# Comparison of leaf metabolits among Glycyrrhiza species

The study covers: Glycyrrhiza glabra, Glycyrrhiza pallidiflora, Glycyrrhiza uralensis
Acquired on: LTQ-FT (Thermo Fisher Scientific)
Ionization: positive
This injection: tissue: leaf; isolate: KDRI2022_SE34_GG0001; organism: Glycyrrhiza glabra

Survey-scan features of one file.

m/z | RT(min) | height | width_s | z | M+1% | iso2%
371.132 | 34.16 | 1.2e5 | 9 | 1 | 18 | -
366.176 | 34.16 | 1.2e5 | 10 | 1 | 13 | -
454.192 | 34.16 | 4.3e4 | 11 | - | - | -
266.565 | 34.18 | 5.5e4 | 12 | - | - | -
446.201 | 34.18 | 3.9e4 | 4 | - | - | -
435.116 | 34.18 | 2.6e4 | 10 | - | - | -
966.326 | 34.20 | 4.6e4 | 8 | 1 | 41 | -
996.336 | 34.20 | 3.6e4 | 8 | - | - | -
266.560 | 34.20 | 3.5e4 | 10 | - | - | -
775.170 | 34.23 | 8.9e4 | 10 | 1 | 34 | -
451.158 | 34.23 | 7.4e4 | 8 | - | - | -
933.209 | 34.23 | 7.2e4 | 8 | 1 | 41 | -
446.202 | 34.23 | 6.3e4 | 6 | - | - | -
753.151 | 34.23 | 4.6e4 | 8 | 1 | 38 | -
770.215 | 34.23 | 3.4e4 | 7 | - | - | -
1141.404 | 34.23 | 2.8e4 | 8 | - | - | -
955.251 | 34.23 | 2.8e4 | 7 | 1 | 63 | -
505.134 | 34.23 | 2.7e4 | 12 | - | - | -
496.165 | 34.25 | 1.2e5 | 11 | 1 | 25 | -
974.331 | 34.25 | 9.0e4 | 8 | 1 | 49 | -
479.139 | 34.25 | 8.8e4 | 11 | 1 | 21 | -
663.190 | 34.25 | 8.0e4 | 11 | 1 | 28 | -
641.208 | 34.25 | 8.0e4 | 11 | 1 | 20 | -
979.286 | 34.25 | 7.3e4 | 9 | 1 | 43 | -
501.120 | 34.25 | 6.1e4 | 11 | 1 | 20 | -
509.166 | 34.25 | 5.7e4 | 8 | - | - | -
501.130 | 34.25 | 5.1e4 | 11 | 1 | 26 | -
379.039 | 34.25 | 3.8e4 | 17 | - | - | -
753.175 | 34.25 | 3.7e4 | 8 | 1 | 38 | -
658.206 | 34.25 | 3.6e4 | 11 | - | - | -
248.086 | 34.25 | 3.0e4 | 8 | - | - | -
1141.339 | 34.25 | 3.0e4 | 6 | - | - | -
658.223 | 34.25 | 2.9e4 | 8 | - | - | -
1136.383 | 34.27 | 3.4e4 | 8 | - | - | -
538.286 | 34.27 | 3.3e4 | 16 | - | - | -
839.262 | 34.27 | 2.6e4 | 11 | 1 | 61 | -
963.278 | 34.30 | 3.6e4 | 7 | - | - | -
235.181 | 34.33 | 1.4e5 | 10 | - | - | -
793.181 | 34.33 | 1.1e5 | 8 | - | - | -
380.032 | 34.33 | 7.5e4 | 44 | - | - | -
